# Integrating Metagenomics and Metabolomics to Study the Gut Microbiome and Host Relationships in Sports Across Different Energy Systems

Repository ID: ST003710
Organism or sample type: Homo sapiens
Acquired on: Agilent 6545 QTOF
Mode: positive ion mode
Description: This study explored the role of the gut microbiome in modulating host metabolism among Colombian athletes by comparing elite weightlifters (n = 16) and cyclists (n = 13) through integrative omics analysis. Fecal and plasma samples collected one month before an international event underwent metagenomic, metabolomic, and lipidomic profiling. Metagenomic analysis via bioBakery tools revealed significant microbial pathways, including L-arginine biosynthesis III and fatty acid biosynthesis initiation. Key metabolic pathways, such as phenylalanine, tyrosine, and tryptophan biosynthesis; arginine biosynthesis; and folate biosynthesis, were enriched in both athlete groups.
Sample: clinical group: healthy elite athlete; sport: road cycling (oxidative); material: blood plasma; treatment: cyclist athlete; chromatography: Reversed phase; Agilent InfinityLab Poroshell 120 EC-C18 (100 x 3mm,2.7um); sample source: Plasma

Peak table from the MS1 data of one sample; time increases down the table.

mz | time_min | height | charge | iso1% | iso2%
258.111 | 13.23 | 3.3e3 | - | - | -
641.451 | 13.23 | 3.2e3 | - | - | -
535.357 | 13.23 | 3.0e3 | 2 | 99 | -
648.280 | 13.23 | 2.9e3 | 1 | 38 | -
825.505 | 13.23 | 2.6e3 | 2 | 85 | -
616.267 | 13.23 | 2.3e3 | 1 | 42 | 63
843.991 | 13.23 | 2.0e3 | 2 | 108 | -
944.118 | 13.23 | 2.0e3 | - | - | -
943.112 | 13.23 | 1.3e3 | - | - | -
563.822 | 13.23 | 1.2e3 | - | - | -
550.387 | 13.24 | 4.3e3 | - | - | -
613.262 | 13.24 | 2.1e3 | - | - | -
891.354 | 13.24 | 2.1e3 | - | - | -
681.430 | 13.24 | 1.9e3 | 2 | 74 | -
503.253 | 13.24 | 1.6e3 | - | - | -
614.340 | 13.24 | 1.5e3 | - | - | -
926.637 | 13.24 | 1.5e3 | - | - | -
937.133 | 13.24 | 1.2e3 | - | - | -
689.523 | 13.24 | 1.2e3 | - | - | -
772.613 | 13.28 | 2.4e3 | - | - | -
662.252 | 13.28 | 2.0e3 | - | - | -
820.603 | 13.28 | 1.7e3 | - | - | -
681.245 | 13.28 | 1.4e3 | - | - | -
797.652 | 13.28 | 1.3e3 | - | - | -
825.562 | 13.28 | 1.2e3 | - | - | -
774.592 | 13.28 | 1.1e3 | - | - | -
715.576 | 13.28 | 1.0e3 | - | - | -
820.527 | 13.29 | 4.8e3 | - | - | -
770.569 | 13.29 | 2.1e3 | - | - | -
341.287 | 13.29 | 1.9e3 | - | - | -
802.538 | 13.31 | 1.1e3 | - | - | -
60.987 | 13.33 | 1.1e3 | - | - | -
807.623 | 13.33 | 1.0e3 | - | - | -
583.325 | 13.34 | 2.5e3 | - | - | -
592.471 | 13.34 | 2.2e3 | - | - | -
118.096 | 13.34 | 1.5e3 | - | - | -
323.278 | 13.34 | 1.3e3 | - | - | -
634.500 | 13.34 | 1.1e3 | - | - | -
472.328 | 13.34 | 1.1e3 | - | - | -
824.558 | 13.36 | 2.1e3 | - | - | -
